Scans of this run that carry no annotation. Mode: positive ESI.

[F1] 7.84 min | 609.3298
609.339,"10000"
200.949,"1824"
283.263,"1130"
336.931,"701"
301.136,"666"
216.937,"610"
132.985,"596"
302.139,"590"
212.983,"569"
606.326,"562"
607.298,"548"
132.092,"513"
151.025,"499"
301.107,"499"
607.207,"499"
251.166,"492"
218.931,"486"
136.122,"465"

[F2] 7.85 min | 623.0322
540.006,"10000"
623.033,"9515"
558.021,"4655"
477.991,"4556"
455.987,"2467"
413.977,"1981"
393.974,"1764"
475.995,"1751"
331.957,"1705"
415.972,"1682"
393.941,"1294"
541.008,"1245"
457.976,"1106"
289.939,"916"
311.942,"841"
415.941,"778"
373.965,"769"
292.926,"749"
290.923,"726"
351.959,"710"
349.962,"695"
333.954,"682"

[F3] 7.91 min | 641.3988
301.139,"10000"
363.244,"6753"
251.123,"2666"
302.147,"2466"
311.294,"1266"
283.262,"1210"
364.255,"1187"
303.134,"1055"
266.282,"616"
139.002,"509"
463.370,"486"
301.065,"402"

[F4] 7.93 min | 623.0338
540.002,"10000"
623.033,"8574"
477.987,"4530"
558.019,"3609"
475.990,"2996"
393.971,"2576"
455.990,"2243"
415.965,"1662"
331.951,"1498"
289.944,"1223"
413.974,"1156"
351.954,"985"
457.975,"983"
541.013,"972"
352.947,"910"
269.936,"888"
329.960,"821"
245.935,"733"
373.967,"729"
478.980,"688"
248.978,"634"
288.929,"563"

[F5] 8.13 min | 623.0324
540.005,"10000"
623.031,"9754"
477.988,"4379"
558.017,"3430"
393.971,"2450"
455.991,"2296"
475.989,"2078"
331.956,"1469"
541.008,"1354"
413.956,"1268"
351.956,"1203"
415.976,"1105"
226.943,"939"
457.971,"925"
621.090,"925"
411.993,"757"
290.927,"743"
264.267,"679"
620.090,"642"
395.968,"639"
493.996,"625"
456.994,"575"

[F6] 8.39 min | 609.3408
609.342,"10000"
200.952,"7148"
283.261,"3062"
607.330,"1167"
226.945,"1151"
336.937,"1119"
284.264,"999"
285.271,"991"
393.297,"671"
543.113,"648"
270.981,"623"
301.138,"600"
557.349,"551"

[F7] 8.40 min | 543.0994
543.099,"10000"
200.953,"2039"
216.922,"1034"
134.994,"389"
256.819,"282"
271.968,"259"
158.962,"256"
219.196,"252"
541.388,"252"
174.026,"248"
204.036,"248"
270.994,"248"

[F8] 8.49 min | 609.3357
609.334,"10000"
200.951,"5083"
283.258,"2043"
283.222,"954"
284.267,"900"
226.950,"895"
216.915,"651"
607.324,"520"
301.137,"493"
206.087,"439"
200.904,"429"
255.006,"411"
393.276,"407"
255.222,"352"
312.275,"344"
213.148,"334"
152.140,"326"
201.955,"321"
225.865,"321"
370.264,"312"

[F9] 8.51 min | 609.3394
609.339,"10000"
200.951,"3494"
283.265,"1807"
158.962,"782"
284.273,"708"
311.292,"512"
607.409,"433"
208.881,"412"
607.309,"400"
336.915,"350"
186.044,"325"
330.109,"312"
349.854,"312"
208.910,"304"
312.910,"296"
255.234,"291"
249.012,"287"
124.075,"283"
336.890,"279"

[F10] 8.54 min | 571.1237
571.128,"10000"
543.077,"1404"
543.112,"1353"
544.110,"1136"
545.093,"1057"
216.926,"839"
283.259,"666"
543.018,"622"
202.984,"608"
424.379,"564"
215.131,"557"
218.917,"521"
505.038,"521"
260.953,"507"
213.020,"492"

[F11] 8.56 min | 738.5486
738.552,"10000"
184.071,"6777"
216.923,"1993"
200.951,"1392"
226.946,"1285"
158.967,"1147"
186.076,"884"
162.983,"797"
206.896,"721"
185.053,"659"
362.925,"608"
200.897,"589"
242.919,"558"
135.004,"545"
208.900,"533"
266.854,"520"
175.036,"489"
342.865,"470"
352.896,"470"
403.063,"458"
414.331,"451"
453.863,"445"

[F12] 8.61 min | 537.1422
537.143,"10000"
200.947,"703"
216.924,"616"
198.855,"295"
256.261,"295"
283.263,"282"
299.055,"259"
218.921,"243"
308.252,"243"
176.065,"240"
159.017,"237"
266.268,"237"
167.064,"233"
231.087,"233"
135.002,"230"
161.135,"230"

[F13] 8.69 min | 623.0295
540.003,"10000"
623.032,"8277"
477.989,"4468"
558.013,"3165"
393.968,"2940"
475.991,"2905"
455.990,"2676"
415.975,"1906"
413.971,"1732"
287.951,"1397"
331.962,"1361"
289.940,"1223"
351.954,"1212"
541.007,"1087"
204.979,"1060"
329.954,"935"
540.973,"928"
216.915,"910"
226.949,"842"
478.995,"814"
289.918,"800"
394.977,"800"

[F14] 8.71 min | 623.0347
540.008,"10000"
623.034,"9423"
477.989,"4358"
558.012,"2954"
475.997,"2775"
393.973,"2234"
415.975,"1685"
226.942,"1278"
455.990,"1167"
331.953,"997"
351.951,"985"
413.976,"962"
158.962,"953"
373.959,"921"
541.016,"918"
290.923,"816"
540.990,"790"
411.983,"778"
309.953,"762"
333.947,"685"
416.966,"676"
216.920,"663"

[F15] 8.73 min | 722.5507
722.554,"10000"
184.076,"4192"
216.923,"3071"
200.953,"2498"
226.951,"2363"
441.298,"1703"
301.134,"1567"
241.070,"978"
444.307,"970"
542.494,"899"
586.288,"875"
587.311,"836"
270.975,"820"
190.921,"811"
443.304,"811"
158.947,"803"
206.888,"787"
442.253,"748"
218.910,"732"
135.007,"700"
158.967,"692"
264.843,"676"

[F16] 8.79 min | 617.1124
617.113,"10000"
216.925,"637"
158.960,"462"
218.917,"462"
226.953,"456"
135.001,"397"
250.920,"326"
200.956,"299"
206.884,"266"
614.042,"264"
334.284,"249"
557.444,"228"
284.903,"225"
444.311,"225"
477.984,"222"
240.857,"219"
300.062,"213"
176.055,"204"
268.957,"204"
309.912,"201"
488.373,"198"

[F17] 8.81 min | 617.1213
617.117,"10000"
216.922,"629"
226.947,"415"
615.393,"282"
301.063,"238"
218.916,"205"
455.980,"166"
287.009,"163"
208.897,"158"
270.965,"138"
539.993,"136"
311.945,"135"
164.916,"126"
200.946,"121"
357.034,"121"
283.013,"118"
158.963,"113"
176.024,"112"
197.210,"109"
304.829,"106"
162.081,"104"
168.054,"103"

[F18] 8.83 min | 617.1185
617.118,"10000"
216.922,"868"
301.056,"643"
226.948,"641"
158.966,"522"
227.045,"364"
216.877,"296"
357.075,"286"
300.063,"281"
302.057,"272"
228.041,"225"
226.031,"199"
162.052,"191"
286.017,"191"
540.005,"184"
287.013,"179"
225.069,"165"
375.082,"162"
224.063,"158"
308.914,"157"
218.917,"148"
225.034,"148"

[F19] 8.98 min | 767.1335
767.140,"10000"
226.950,"2637"
216.924,"1945"
218.918,"1177"
765.163,"928"
623.501,"824"
200.951,"805"
184.070,"786"
300.895,"551"
185.071,"475"
274.888,"466"
256.962,"433"
158.961,"410"
174.957,"405"
378.814,"405"
404.917,"391"
301.129,"381"
360.850,"367"
131.097,"363"
203.176,"363"
360.904,"363"
323.899,"349"

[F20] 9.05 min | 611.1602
611.162,"10000"
200.952,"958"
609.335,"667"
216.922,"421"
158.965,"374"
283.265,"310"
226.950,"257"
283.228,"122"
284.233,"121"
208.888,"117"
301.049,"117"
274.885,"109"
135.004,"107"
218.918,"101"
299.058,"92"
206.895,"88"
255.228,"86"
361.015,"81"
301.129,"77"
609.251,"74"
198.863,"73"
200.862,"71"

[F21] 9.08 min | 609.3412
609.341,"10000"
200.949,"5371"
283.265,"1973"
216.923,"1805"
218.914,"1322"
158.961,"989"
208.888,"862"
299.074,"701"
200.886,"604"
418.993,"564"
140.915,"558"
301.065,"523"
283.213,"512"
242.930,"494"
607.334,"494"
226.968,"431"
394.291,"431"
176.064,"414"
208.867,"414"
201.013,"403"
255.206,"403"
232.127,"385"

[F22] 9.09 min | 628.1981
628.194,"10000"
218.922,"1596"
226.950,"1057"
216.923,"1030"
301.138,"756"
206.897,"719"
158.958,"714"
135.008,"524"
164.924,"427"
302.131,"394"
227.955,"385"
190.922,"353"
159.964,"325"
355.937,"325"
561.041,"325"
200.954,"320"
360.985,"320"
298.008,"316"
585.532,"311"

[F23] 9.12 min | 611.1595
611.161,"10000"
609.335,"5444"
200.955,"4609"
283.257,"3201"
216.920,"2729"
226.949,"1285"
206.896,"1125"
255.221,"935"
609.154,"890"
284.257,"867"
149.014,"776"
158.955,"745"
301.131,"684"
336.923,"662"
304.979,"654"
290.914,"646"
135.003,"616"
142.943,"601"
200.874,"601"
223.104,"601"
495.317,"532"
260.000,"525"

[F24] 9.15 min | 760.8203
184.073,"10000"
226.950,"5298"
216.919,"3752"
158.966,"1152"
218.913,"1114"
420.886,"1100"
206.885,"854"
200.950,"694"
208.878,"689"
176.060,"665"
352.891,"637"
135.001,"609"
184.009,"604"
184.024,"547"
294.951,"515"
362.905,"458"
619.446,"420"
623.506,"420"
376.803,"401"

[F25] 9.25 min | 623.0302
540.003,"10000"
623.028,"8203"
477.986,"4893"
558.016,"4821"
216.922,"3503"
226.948,"2662"
475.988,"2561"
331.955,"2422"
158.963,"2136"
393.970,"2077"
455.988,"2034"
395.970,"1967"
415.966,"1858"
541.000,"1777"
301.134,"1507"
413.964,"1207"
289.935,"1098"
353.960,"1082"
416.944,"987"
373.961,"958"
621.428,"885"
455.932,"827"

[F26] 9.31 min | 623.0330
539.999,"10000"
623.030,"9062"
216.918,"6293"
226.949,"5126"
477.994,"3544"
558.019,"2747"
455.976,"2677"
393.963,"2406"
331.955,"2210"
158.959,"2117"
541.003,"2066"
476.001,"1905"
415.975,"1895"
353.958,"1803"
218.916,"1691"
475.974,"1640"
413.979,"1564"
206.893,"1454"
274.925,"1386"
477.949,"1335"
287.952,"1164"
620.424,"1097"

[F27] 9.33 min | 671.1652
671.166,"10000"
216.916,"2732"
218.917,"1980"
206.892,"1893"
226.954,"1808"
158.966,"1375"
200.954,"1278"
311.295,"753"
394.285,"742"
135.002,"656"
332.840,"599"
667.651,"599"
669.204,"599"
312.288,"570"
196.869,"547"
355.067,"542"
285.951,"502"
342.872,"502"
149.073,"485"
119.013,"473"
260.959,"445"
264.854,"434"

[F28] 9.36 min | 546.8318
216.921,"10000"
544.120,"6006"
545.125,"3811"
158.963,"2507"
226.950,"1891"
218.915,"1416"
206.893,"1254"
218.903,"1154"
176.059,"1098"
543.116,"928"
545.025,"920"
208.887,"723"
162.054,"694"
200.949,"687"
175.022,"680"
479.348,"545"
329.999,"531"
154.988,"524"
140.910,"489"
296.089,"489"
132.980,"482"
207.144,"482"

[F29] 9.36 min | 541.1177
541.119,"10000"
301.060,"175"
299.062,"112"
200.952,"102"
300.061,"84"
302.062,"53"

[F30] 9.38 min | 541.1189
541.118,"10000"
301.059,"103"
299.059,"63"
167.054,"61"
300.056,"52"

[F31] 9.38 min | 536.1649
299.060,"10000"
167.054,"4719"
300.060,"2751"
344.975,"2028"
239.094,"1395"
225.043,"1242"
415.039,"1147"
359.027,"1138"
301.057,"1119"
281.050,"1059"
149.044,"905"
223.062,"657"
345.974,"647"
416.036,"583"
168.057,"544"
283.032,"470"
326.966,"412"

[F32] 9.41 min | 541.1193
541.120,"10000"
301.060,"250"
299.060,"157"
200.952,"145"
264.267,"93"
167.056,"85"
169.048,"64"
300.058,"51"

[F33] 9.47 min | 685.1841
216.922,"10000"
685.190,"9287"
226.953,"7363"
218.920,"4817"
158.963,"2251"
569.382,"2029"
206.884,"1125"
299.121,"1030"
570.373,"983"
294.939,"975"
560.490,"975"
149.020,"856"
256.802,"760"
241.039,"753"
198.866,"713"
162.036,"705"
344.858,"634"
366.245,"634"
208.907,"602"
264.837,"594"
410.870,"594"
412.857,"594"

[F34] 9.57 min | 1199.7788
1199.786,"10000"
216.921,"409"
226.952,"364"
790.670,"361"
607.474,"310"
362.929,"246"
218.915,"230"
300.984,"230"
1197.767,"230"
593.074,"223"
158.928,"220"
354.876,"220"
802.710,"220"

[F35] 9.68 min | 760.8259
226.953,"10000"
216.922,"5659"
158.967,"2986"
352.902,"2291"
218.919,"1752"
420.874,"1234"
758.259,"967"
362.920,"916"
294.934,"842"
294.912,"837"
223.057,"690"
299.055,"685"
206.891,"680"
759.207,"674"
355.080,"664"
227.931,"638"
217.007,"612"
757.215,"612"
245.072,"586"
286.899,"560"
184.068,"544"
284.992,"544"

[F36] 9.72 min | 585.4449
585.448,"10000"
529.372,"1660"
176.068,"1024"
135.003,"853"
200.950,"787"
216.924,"632"
226.951,"632"
216.910,"612"
333.171,"499"
158.965,"437"
530.374,"437"
120.006,"341"
225.099,"337"
204.061,"333"
190.924,"325"
196.865,"300"
315.922,"300"
252.914,"295"
260.942,"295"
270.980,"287"
243.936,"283"

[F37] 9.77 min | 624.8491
622.032,"10000"
226.952,"5703"
216.923,"5225"
158.964,"2260"
623.032,"2235"
540.007,"1783"
218.916,"1063"
475.992,"556"
175.031,"553"
558.025,"531"
162.042,"461"
557.986,"457"
621.837,"451"
393.970,"433"
622.963,"414"

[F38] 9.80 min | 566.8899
226.950,"10000"
158.961,"7451"
135.004,"787"
294.946,"700"
226.880,"594"
299.097,"594"
564.576,"594"
227.950,"519"
190.046,"494"
120.986,"487"
437.184,"469"
216.909,"463"
294.915,"463"
177.062,"444"
219.011,"444"
289.171,"444"
168.037,"431"

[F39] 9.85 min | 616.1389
616.137,"10000"
357.067,"666"
358.066,"516"
241.092,"369"
239.094,"358"
356.068,"332"
287.006,"312"
301.055,"297"
240.093,"279"
167.054,"268"
300.061,"256"
285.008,"243"
299.060,"239"
216.921,"230"
359.062,"227"
286.008,"221"
420.989,"178"
288.005,"169"
302.060,"167"
355.072,"163"
226.950,"145"
421.988,"142"

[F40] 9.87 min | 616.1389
616.140,"10000"
357.066,"1243"
358.065,"1008"
241.091,"908"
239.094,"812"
356.067,"792"
287.008,"760"
301.057,"747"
167.056,"708"
240.093,"691"
216.923,"670"
286.007,"622"
359.065,"594"
300.067,"566"
169.050,"535"
421.995,"492"
285.008,"434"
302.061,"421"
420.995,"395"
226.950,"389"
288.006,"361"
299.061,"355"

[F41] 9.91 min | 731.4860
687.440,"10000"
686.439,"6899"
688.446,"2849"
685.439,"616"
216.925,"557"
687.253,"415"

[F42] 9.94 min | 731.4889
687.442,"10000"
686.439,"5518"
688.450,"2913"
226.951,"852"
688.364,"696"
689.450,"551"
686.293,"510"

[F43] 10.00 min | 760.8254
226.953,"10000"
216.923,"7012"
352.893,"2000"
218.920,"1758"
284.908,"952"
158.968,"930"
294.939,"839"
420.876,"823"
420.836,"796"
422.878,"720"
430.914,"661"
216.862,"624"
101.062,"613"
176.064,"559"
227.961,"527"
184.071,"516"
353.063,"473"
102.128,"457"
284.990,"441"
274.879,"414"
334.817,"403"

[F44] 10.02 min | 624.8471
622.031,"10000"
226.953,"9736"
216.921,"6675"
158.963,"3440"
623.032,"2844"
218.917,"1592"
477.987,"1150"
539.982,"1118"
621.936,"843"
226.911,"748"
557.992,"703"
284.902,"654"
287.940,"609"
289.952,"555"
331.961,"532"
457.995,"532"
311.941,"523"
264.265,"500"
333.954,"473"
233.052,"464"
311.292,"460"
353.958,"451"

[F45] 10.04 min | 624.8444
622.033,"10000"
226.951,"5723"
216.920,"4727"
158.964,"2810"
623.037,"1821"
218.917,"1777"
558.024,"1052"
621.914,"962"
477.985,"950"
475.983,"867"
540.002,"832"
539.969,"789"
331.953,"666"
455.982,"544"
105.990,"516"
158.940,"485"
393.975,"485"
331.938,"481"
622.966,"481"
299.177,"446"
541.027,"430"
394.976,"414"

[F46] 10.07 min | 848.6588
848.662,"10000"
226.952,"2136"
216.925,"1033"
158.963,"742"
158.925,"509"
368.889,"465"
294.943,"454"
218.912,"421"
439.898,"391"
352.904,"380"
203.035,"376"
185.111,"354"
292.916,"354"
311.009,"343"
226.903,"336"
200.943,"284"
302.012,"280"
845.661,"277"
685.415,"269"
213.074,"266"
182.101,"255"

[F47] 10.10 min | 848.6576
848.660,"10000"
226.954,"1522"
158.962,"1022"
216.924,"1003"
176.056,"473"
420.883,"261"
298.025,"258"
426.863,"255"
205.020,"234"
312.043,"234"
200.942,"231"
185.122,"219"
685.477,"216"
301.080,"210"
187.077,"207"
226.860,"207"
235.902,"207"
297.994,"207"
464.897,"204"
303.229,"201"
448.934,"201"

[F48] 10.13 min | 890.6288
822.645,"10000"
823.646,"4060"
824.650,"1294"
226.952,"1209"
216.917,"1086"
218.919,"753"
158.959,"406"

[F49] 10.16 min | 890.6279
822.636,"10000"
823.653,"5176"
226.950,"1510"
824.656,"1320"
822.454,"1022"
822.509,"803"
216.921,"737"
158.961,"465"
227.953,"420"

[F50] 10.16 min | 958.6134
822.642,"10000"
823.641,"5513"
226.953,"2598"
824.654,"2068"
216.926,"1034"
420.876,"680"
824.545,"501"
823.514,"469"
430.903,"427"
410.863,"409"
216.895,"404"

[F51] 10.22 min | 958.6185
822.648,"10000"
226.950,"5693"
823.646,"3992"
216.920,"1687"
420.885,"1572"
823.529,"1313"
158.962,"1290"
354.885,"1061"
956.783,"1000"
352.893,"992"
218.920,"893"
226.919,"825"
824.672,"817"
294.944,"748"
480.786,"748"
299.189,"733"
422.868,"725"
824.620,"718"
832.668,"718"
548.828,"664"
480.841,"588"
430.907,"580"

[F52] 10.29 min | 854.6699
854.675,"10000"
226.950,"2524"
158.965,"1251"
200.954,"1251"
216.907,"653"
294.933,"587"
244.976,"521"
378.910,"487"
298.034,"471"
379.926,"421"
362.926,"410"
268.950,"393"
310.028,"393"
717.678,"393"
810.925,"377"
228.951,"371"
636.184,"371"

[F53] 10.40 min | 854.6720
854.671,"10000"
226.955,"1848"
216.925,"701"
243.942,"697"
361.237,"618"
200.947,"591"
158.943,"476"
158.972,"441"
244.968,"366"
294.937,"353"
202.982,"349"
787.856,"331"
270.979,"327"
379.897,"327"
175.014,"309"
132.981,"296"
522.957,"296"

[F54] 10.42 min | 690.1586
690.161,"10000"
226.952,"4850"
216.923,"4568"
361.026,"3301"
359.030,"1962"
360.029,"1488"
240.098,"1071"
241.087,"1051"
158.966,"985"
362.029,"946"
225.045,"929"
167.056,"919"
227.043,"884"
358.071,"863"
299.064,"849"
169.051,"828"
301.063,"766"
356.068,"763"
285.004,"752"
357.066,"711"
239.089,"686"
686.443,"624"

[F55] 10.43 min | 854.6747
854.666,"10000"
226.956,"4158"
158.964,"1185"
312.035,"986"
216.912,"698"
243.920,"637"
362.913,"609"
244.967,"576"
107.967,"554"
447.914,"543"
270.983,"476"
177.070,"471"
176.065,"432"
218.855,"399"
294.934,"388"
176.039,"382"

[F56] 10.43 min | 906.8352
226.951,"10000"
362.922,"2551"
430.907,"2256"
838.678,"1936"
216.923,"1700"
158.964,"1586"
836.663,"1124"
294.931,"1081"
498.900,"705"
837.668,"628"
566.903,"585"
227.956,"513"
422.884,"453"

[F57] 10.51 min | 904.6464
836.656,"10000"
226.951,"6855"
362.924,"3274"
837.658,"2947"
430.909,"1920"
838.662,"1594"
216.923,"1062"
836.518,"962"
158.962,"832"
294.933,"809"
838.579,"491"
566.895,"483"
363.930,"460"
227.951,"437"

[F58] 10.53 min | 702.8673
226.951,"10000"
158.964,"3132"
362.925,"1276"
227.953,"570"
294.936,"490"

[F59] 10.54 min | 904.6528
836.658,"10000"
226.951,"5625"
837.670,"4663"
362.928,"2351"
430.914,"1686"
838.666,"1545"
294.936,"1301"
498.909,"903"
158.965,"887"
216.926,"604"
362.889,"585"
227.951,"503"
836.492,"471"
839.666,"414"
566.885,"404"

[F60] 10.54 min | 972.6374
836.660,"10000"
226.951,"7925"
837.674,"5947"
362.922,"3674"
430.916,"3079"
838.675,"2306"
498.901,"1770"
216.920,"876"
838.597,"712"
200.950,"608"
294.933,"602"
227.955,"590"
158.963,"554"
352.895,"547"
430.839,"517"
968.700,"511"
496.964,"499"
566.860,"499"
176.059,"487"
425.975,"487"
336.913,"481"
422.891,"432"

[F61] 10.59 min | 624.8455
622.030,"10000"
226.950,"7832"
158.963,"2778"
216.923,"2542"
623.031,"1925"
621.950,"1427"
393.964,"1194"
218.913,"1149"
540.009,"1129"
539.958,"963"
301.139,"832"
475.960,"701"
264.229,"676"
351.959,"665"
558.017,"645"
416.975,"600"
354.936,"559"
216.894,"555"
167.994,"549"
286.033,"539"
294.898,"509"
289.931,"499"

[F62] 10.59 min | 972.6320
836.657,"10000"
226.949,"8120"
837.663,"5913"
362.924,"3931"
430.910,"3386"
838.667,"1869"
158.962,"1749"
838.622,"1523"
216.920,"1310"
294.936,"1241"
498.893,"1198"
430.846,"991"
566.899,"865"
431.901,"684"
218.895,"646"
363.937,"527"
634.852,"520"
373.008,"489"
499.908,"483"
839.638,"470"
839.603,"451"
428.894,"445"

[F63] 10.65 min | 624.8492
622.027,"10000"
226.950,"5752"
216.922,"5493"
540.000,"2649"
158.963,"2313"
623.034,"2156"
218.922,"1804"
200.946,"1176"
227.953,"1035"
393.973,"964"
558.014,"964"
475.998,"899"
455.975,"731"
148.938,"720"
621.872,"661"
477.968,"645"
557.972,"612"
301.152,"553"
416.963,"498"
218.897,"433"
542.010,"417"
264.243,"406"

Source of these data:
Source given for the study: animalia
Mass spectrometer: maXis
Preparation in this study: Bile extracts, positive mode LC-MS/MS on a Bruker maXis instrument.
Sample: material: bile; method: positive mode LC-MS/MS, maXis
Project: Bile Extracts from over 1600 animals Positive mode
